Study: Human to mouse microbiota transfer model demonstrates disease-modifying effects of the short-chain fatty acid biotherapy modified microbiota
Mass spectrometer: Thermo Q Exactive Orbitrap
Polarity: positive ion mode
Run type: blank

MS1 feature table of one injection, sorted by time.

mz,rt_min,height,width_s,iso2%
198.0768,18.30,8.8e4,89,-
128.1072,18.32,8.2e4,14,-
234.9183,18.34,2.2e5,41,-
340.7187,18.34,1.2e5,34,-
252.9165,18.34,1.1e5,32,-
173.0813,18.34,1.1e5,60,-
343.1545,18.34,1.1e5,139,-
227.1525,18.34,1.0e5,46,-
239.9644,18.34,1.0e5,42,-
180.1029,18.34,1.0e5,113,-
284.9278,18.34,9.2e4,23,-
299.7130,18.34,7.5e4,9,-
340.2942,18.35,2.3e5,7,-
212.1126,18.35,1.8e5,7,-
318.9007,18.35,9.9e4,40,-
212.0687,18.35,9.0e4,9,-
181.0313,18.35,7.7e4,28,-
238.1444,18.37,1.1e5,139,-
310.0757,18.37,1.1e5,119,-
263.9110,18.37,1.0e5,42,-
117.0661,18.37,9.6e4,25,-
121.9733,18.37,8.5e4,28,-
187.1449,18.37,7.9e4,14,-
233.9155,18.39,1.1e5,120,-
416.2392,18.39,8.2e4,13,-
220.9202,18.40,2.2e5,37,-
302.5658,18.40,1.3e5,42,-
94.0453,18.40,7.7e4,15,-
313.1764,18.40,7.7e4,14,-
120.1022,18.42,7.4e4,15,-
320.2197,18.43,9.3e4,7,-
182.1544,18.43,8.4e4,54,-
154.9482,18.45,1.5e5,30,-
171.9599,18.45,1.2e5,39,-
156.1136,18.45,7.8e4,9,-
362.2421,18.45,7.5e4,15,-
340.2034,18.47,1.6e5,8,-
234.1852,18.47,1.4e5,65,-
268.1912,18.47,1.0e5,59,-
147.1209,18.47,1.0e5,15,-
453.2925,18.47,9.7e4,5,-
702.4960,18.47,9.6e4,59,-
288.1074,18.47,7.5e4,35,-
155.1183,18.48,1.4e5,105,-
293.2348,18.48,9.5e4,27,-
230.1867,18.48,8.4e4,13,-
146.1716,18.48,8.2e4,12,-
341.2190,18.50,9.7e4,13,-
360.1819,18.50,8.9e4,33,-
152.1280,18.50,8.5e4,11,-
169.1342,18.50,7.9e4,18,-
184.0610,18.50,7.5e4,11,-
410.8247,18.51,1.1e5,30,-
344.8526,18.51,9.2e4,22,-
310.8776,18.51,8.7e4,18,-
176.0926,18.51,8.0e4,37,-
125.0713,18.53,1.1e5,38,-
230.2230,18.53,1.0e5,17,-
215.1760,18.53,9.1e4,43,-
286.8597,18.53,8.3e4,18,-
320.8338,18.53,8.3e4,14,-
257.1503,18.55,1.4e5,78,-
212.1231,18.55,9.0e4,12,-
309.1672,18.55,8.2e4,6,-
177.0874,18.56,1.0e5,31,-
256.8871,18.56,9.9e4,79,-
120.0658,18.56,8.3e4,25,-
178.1233,18.56,8.0e4,19,-
222.9114,18.58,2.5e5,71,-
453.4101,18.58,1.5e5,256,-
220.8875,18.58,1.4e5,54,-
250.1890,18.58,9.2e4,9,-
398.2296,18.58,9.1e4,17,-
221.1398,18.58,8.5e4,16,-
212.0612,18.60,1.7e5,13,-
212.1124,18.60,1.6e5,17,-
254.8627,18.60,9.4e4,40,-
328.8762,18.60,9.0e4,18,-
498.3419,18.60,8.7e4,13,-
335.2444,18.60,8.4e4,7,-
274.1405,18.60,7.5e4,18,-
288.8833,18.61,1.6e5,24,-
235.9133,18.61,9.4e4,20,-
173.1291,18.61,8.4e4,30,-
392.2877,18.63,1.3e5,128,-
142.1230,18.63,1.0e5,102,-
294.2062,18.63,9.8e4,8,-
179.1073,18.63,9.4e4,87,-
216.1601,18.63,7.9e4,41,-
198.8968,18.64,2.5e5,81,-
340.7183,18.64,1.3e5,8,-
137.0462,18.64,9.1e4,9,-
322.8262,18.64,8.4e4,27,-
227.1993,18.66,1.2e5,23,-
198.1495,18.66,9.9e4,17,-
186.1606,18.66,9.8e4,53,-
162.1260,18.66,9.1e4,6,-
110.0603,18.66,8.1e4,15,-
562.7146,18.66,7.4e4,11,-
212.1762,18.68,1.6e5,42,-
158.9130,18.68,1.6e5,31,-
281.9212,18.68,1.1e5,53,-
225.9806,18.68,9.0e4,16,-
244.1913,18.68,8.9e4,72,-
134.0816,18.68,8.9e4,54,-
365.2068,18.68,8.6e4,14,-
324.8500,18.69,1.5e5,26,-
233.1393,18.69,9.9e4,10,-
217.9412,18.71,1.5e5,52,-
210.1129,18.71,9.5e4,42,-
376.8200,18.71,8.9e4,10,-
297.1445,18.71,8.2e4,20,-
338.8355,18.71,7.7e4,40,-
221.0084,18.72,1.7e5,28,-
340.2040,18.72,1.5e5,21,-
204.9948,18.72,8.7e4,26,-
340.8279,18.74,2.1e5,44,-
297.8981,18.74,2.0e5,23,-
236.9859,18.74,1.6e5,29,-
257.9331,18.74,1.4e5,22,-
292.9426,18.74,1.4e5,27,-
325.8844,18.74,1.3e5,36,-
300.8446,18.74,1.1e5,13,-
380.8196,18.74,9.7e4,34,-
404.8202,18.74,8.7e4,10,-
180.8950,18.76,2.1e5,49,-
278.8628,18.76,1.6e5,20,-
177.9487,18.76,1.4e5,30,-
133.0280,18.76,1.2e5,17,-
111.0555,18.76,1.1e5,86,-
398.8047,18.76,1.0e5,17,-
348.2578,18.76,9.1e4,18,-
201.9638,18.76,8.1e4,21,-
230.1140,18.76,7.7e4,12,-
446.7908,18.76,7.5e4,12,-
260.0018,18.77,2.4e5,31,-
382.8388,18.77,1.9e5,23,-
240.9070,18.77,1.0e5,20,-
199.9308,18.79,2.2e5,46,-
303.9026,18.79,1.6e5,38,-
306.8526,18.79,1.4e5,43,-
341.8615,18.79,1.4e5,30,-
121.9664,18.79,1.1e5,79,-
420.7842,18.79,1.1e5,31,-
326.2811,18.79,8.4e4,13,-
319.8796,18.80,1.7e5,33,-
340.3160,18.80,1.2e5,13,-
118.0501,18.80,8.5e4,50,-
212.1230,18.80,8.5e4,7,-
244.0243,18.82,2.0e5,29,-
246.6291,18.82,1.2e5,42,-
195.9594,18.82,1.1e5,32,-
276.9654,18.82,1.0e5,18,-
299.7134,18.82,9.3e4,6,-
371.8642,18.82,8.8e4,8,-
228.2326,18.82,8.3e4,52,-
364.8433,18.84,8.3e4,32,-
318.8450,18.84,8.3e4,22,-
252.9775,18.84,8.3e4,11,-
321.0949,18.84,8.0e4,27,-
340.0963,18.84,7.7e4,7,-
144.1023,18.85,9.8e4,45,-
518.7536,18.85,9.1e4,10,-
193.1344,18.85,8.2e4,24,-
359.7367,18.87,8.9e4,5,-
151.1341,18.87,8.7e4,7,-
324.2286,18.87,8.4e4,42,-
339.8699,18.88,1.1e5,70,-
294.2058,18.88,1.0e5,44,-
274.9329,18.88,8.8e4,14,-
256.1541,18.88,8.3e4,40,-
360.2383,18.88,7.7e4,7,-
239.9228,18.90,2.4e5,58,-
211.1446,18.90,7.9e4,27,-
168.0772,18.90,7.7e4,17,-
393.3125,18.90,7.5e4,35,-
340.7187,18.92,1.4e5,30,-
374.8026,18.92,8.5e4,6,-
359.8598,18.92,8.3e4,23,-
453.4513,18.92,8.0e4,9,-
183.1136,18.92,7.7e4,7,-
163.1334,18.92,7.4e4,14,-
94.0453,18.93,1.1e5,12,-
134.0817,18.93,8.3e4,8,-
212.0686,18.95,1.1e5,14,-
280.1652,18.97,9.2e4,17,-
213.1603,18.97,8.5e4,9,-
140.0709,18.98,8.3e4,9,-
120.0658,19.00,8.7e4,11,-
238.8889,19.01,2.4e5,104,-
270.8856,19.01,1.7e5,74,-
310.8776,19.01,9.0e4,68,-
187.1448,19.01,8.7e4,37,-
240.1439,19.01,8.4e4,17,-
360.1823,19.01,8.1e4,15,-
340.3162,19.03,1.4e5,14,-
212.1232,19.03,1.0e5,14,-
155.1071,19.03,9.0e4,53,-
302.8999,19.03,8.8e4,22,-
147.9842,19.03,7.7e4,11,-
293.2348,19.03,7.5e4,18,-
213.1236,19.05,8.6e4,60,-
147.1210,19.05,7.4e4,11,-
202.1091,19.06,2.5e5,86,-
212.1169,19.06,2.1e5,134,-
166.0508,19.06,1.6e5,54,-
227.1993,19.06,1.1e5,60,-
226.1808,19.06,9.2e4,70,-
348.2575,19.06,7.8e4,19,-
340.1920,19.08,2.5e5,7,-
212.1365,19.08,1.2e5,18,-
255.1901,19.08,1.0e5,11,-
257.9212,19.09,8.9e4,55,-
679.5728,19.09,7.5e4,11,-
215.1758,19.11,8.9e4,25,-
374.8570,19.11,7.9e4,10,-
304.8603,19.13,2.5e5,115,-
264.8682,19.13,8.2e4,10,-
95.0605,19.14,1.2e5,86,-
299.7131,19.14,9.4e4,28,-
127.0869,19.14,9.0e4,22,-
94.0453,19.14,7.8e4,8,-
199.1086,19.14,7.7e4,31,-
233.1394,19.14,7.5e4,10,-
212.1287,19.16,1.6e5,11,-
145.0976,19.16,1.3e5,135,-
212.0680,19.17,1.0e5,11,-
286.8598,19.17,7.8e4,24,-
428.8226,19.17,7.5e4,32,-
340.1834,19.19,1.8e5,11,-
129.0662,19.19,1.1e5,225,-
322.8584,19.19,9.9e4,17,-
165.1027,19.19,9.3e4,35,-
293.1808,19.19,7.5e4,18,-
383.2178,19.21,1.6e5,109,-
111.0556,19.21,1.1e5,154,-
235.9135,19.21,7.8e4,18,-
176.0923,19.22,8.0e4,6,-
221.1400,19.22,7.9e4,14,-
410.8247,19.24,8.9e4,53,-
102.1279,19.24,8.8e4,9,-
679.4515,19.26,7.5e4,11,-
199.1305,19.27,2.0e5,50,-
182.1545,19.27,8.8e4,6,-
122.5474,19.29,9.6e4,14,-
454.8484,19.29,8.6e4,7,-
332.2584,19.30,1.0e5,38,-
320.8343,19.30,8.4e4,50,-
123.0667,19.32,2.6e5,51,-
302.5658,19.32,1.3e5,14,-
340.2943,19.34,2.0e5,11,-
227.1392,19.34,1.3e5,30,-
255.1901,19.34,8.2e4,4,-
181.0314,19.34,7.7e4,7,-
168.9466,19.35,2.5e5,93,-
273.2011,19.35,9.1e4,25,-
434.8132,19.35,7.9e4,7,-
365.2065,19.37,7.9e4,15,-
332.1643,19.37,7.6e4,11,-
129.1025,19.38,1.1e5,125,-
182.0818,19.38,8.6e4,16,-
322.8585,19.38,8.2e4,12,-
85.0640,19.40,1.7e5,505,-
453.2783,19.40,1.7e5,237,-
328.8759,19.40,1.2e5,52,-
316.1879,19.40,1.1e5,9,-
113.0712,19.40,1.1e5,30,-
236.0736,19.40,1.1e5,126,-
262.1442,19.40,1.0e5,18,-
297.1451,19.40,9.7e4,10,-
268.1177,19.40,8.9e4,8,-
252.1591,19.40,8.5e4,15,-
256.1543,19.42,9.2e4,20,-
319.2059,19.42,8.7e4,20,-
462.8510,19.42,7.9e4,18,-
357.2834,19.42,7.8e4,71,-
163.1334,19.42,7.5e4,21,-
340.1857,19.43,2.1e5,10,-
212.0588,19.43,1.5e5,10,-
227.1525,19.43,1.1e5,16,-
212.1230,19.43,1.0e5,17,-
156.1136,19.43,9.3e4,9,-
158.1181,19.43,8.2e4,13,-
340.0974,19.43,7.5e4,26,-
340.3157,19.45,1.8e5,23,-
212.1124,19.45,1.6e5,47,-
453.2395,19.45,8.7e4,9,-
242.9114,19.45,8.1e4,13,-
292.9090,19.47,1.7e5,100,-
344.8528,19.47,1.2e5,39,-
94.0453,19.47,8.1e4,16,-
212.1764,19.48,1.6e5,42,-
372.2500,19.48,1.5e5,102,-
221.1177,19.48,1.2e5,47,-
255.1905,19.48,9.2e4,32,-
178.1233,19.48,8.7e4,40,-
137.0462,19.48,8.1e4,15,-
125.0713,19.48,7.9e4,55,-
199.1449,19.50,1.0e5,56,-
195.0660,19.50,9.6e4,60,-
341.2189,19.50,8.2e4,6,-
122.0814,19.50,8.0e4,36,-
261.9465,19.51,8.9e4,42,-
212.0562,19.53,1.7e5,16,-
157.1704,19.53,1.7e5,119,-
117.0661,19.53,9.4e4,38,-
434.8133,19.53,8.9e4,45,-
413.7916,19.55,1.5e5,69,-
348.2576,19.55,1.3e5,44,-
336.2284,19.55,1.1e5,32,-
184.9207,19.55,1.0e5,73,-
159.0883,19.55,7.5e4,9,-
235.1183,19.56,1.4e5,266,-
374.8574,19.56,1.1e5,52,-
244.9350,19.56,1.1e5,20,-
197.1292,19.56,1.0e5,32,-
92.0708,19.56,8.3e4,99,-
226.1808,19.56,8.1e4,23,-
307.2135,19.58,1.4e5,87,-
682.5207,19.58,8.1e4,49,-
125.0198,19.58,7.8e4,16,-
250.1894,19.59,1.1e5,54,-
293.2347,19.59,1.0e5,8,-
158.1419,19.59,1.0e5,14,-
216.1602,19.59,8.5e4,28,-
256.1769,19.59,7.4e4,15,-
277.7314,19.61,1.4e5,47,-
198.1241,19.61,8.7e4,19,-
224.1862,19.61,7.5e4,60,-
188.1288,19.63,2.2e5,247,-
174.1130,19.63,1.1e5,273,-
238.1808,19.63,8.9e4,20,-
201.1319,19.64,1.2e5,28,-
270.1818,19.64,9.9e4,20,-
240.1446,19.64,9.5e4,66,-
230.1755,19.64,8.5e4,20,-
320.2191,19.64,7.7e4,19,-
234.9182,19.66,1.7e5,95,-
240.1327,19.66,8.1e4,44,-
340.7187,19.67,1.4e5,64,-
158.0969,19.67,1.0e5,14,-
362.2419,19.67,7.5e4,10,-
211.1445,19.69,8.1e4,34,-
302.8999,19.69,7.7e4,8,-
126.0916,19.69,7.4e4,8,-
121.9733,19.69,7.4e4,8,-
340.2040,19.71,2.1e5,57,-
340.8053,19.71,1.5e5,14,-
212.0685,19.71,1.3e5,20,-
187.9456,19.71,9.5e4,25,-
114.0664,19.72,7.8e4,15,-
238.1919,19.72,7.8e4,31,-
340.4254,19.72,7.5e4,15,-
340.3284,19.74,2.6e5,21,-
136.9503,19.74,1.9e5,481,-
212.1293,19.74,1.9e5,20,-
203.9563,19.74,1.7e5,98,-
255.0983,19.74,1.6e5,69,-
224.1132,19.74,8.1e4,114,-
285.1238,19.74,7.6e4,19,-
342.8594,19.74,7.4e4,7,-
352.2532,19.75,2.1e5,14,-
124.0042,19.75,1.2e5,166,-
228.1235,19.75,1.0e5,101,-
173.0813,19.75,9.8e4,136,-
702.4962,19.75,9.6e4,85,-
165.1029,19.75,8.1e4,5,-
182.0819,19.75,7.6e4,22,-
188.9421,19.77,9.7e4,99,-
212.0790,19.79,1.6e5,8,-
302.5656,19.79,1.5e5,17,-
137.0462,19.79,9.1e4,11,-
128.1073,19.79,8.8e4,37,-
122.9701,19.79,8.3e4,35,-
224.1763,19.80,1.9e5,127,-
315.2762,19.80,1.7e5,111,-
218.8960,19.80,1.6e5,103,-
204.0876,19.80,9.5e4,48,-
271.1299,19.80,7.7e4,26,-
86.0966,19.80,7.5e4,22,-
162.1262,19.82,1.2e5,90,-
210.1127,19.82,9.1e4,42,-
103.1232,19.84,1.2e5,112,-
392.8566,19.84,1.0e5,39,-
158.1419,19.85,1.0e5,15,-
294.2053,19.85,7.6e4,8,-
272.0965,19.88,2.2e5,385,-
160.1813,19.88,1.6e5,29,-
131.1295,19.88,1.2e5,151,-
250.1895,19.88,1.0e5,26,-
182.1544,19.88,9.7e4,51,-
262.1442,19.88,9.0e4,29,-
180.0449,19.90,2.5e5,293,-
326.8842,19.90,1.7e5,53,-
177.0874,19.90,9.0e4,12,-
454.3816,19.90,8.4e4,13,-
350.2680,19.90,7.6e4,11,-
275.1725,19.92,1.7e5,119,-
453.2925,19.92,1.2e5,7,-
265.1772,19.92,1.0e5,114,-
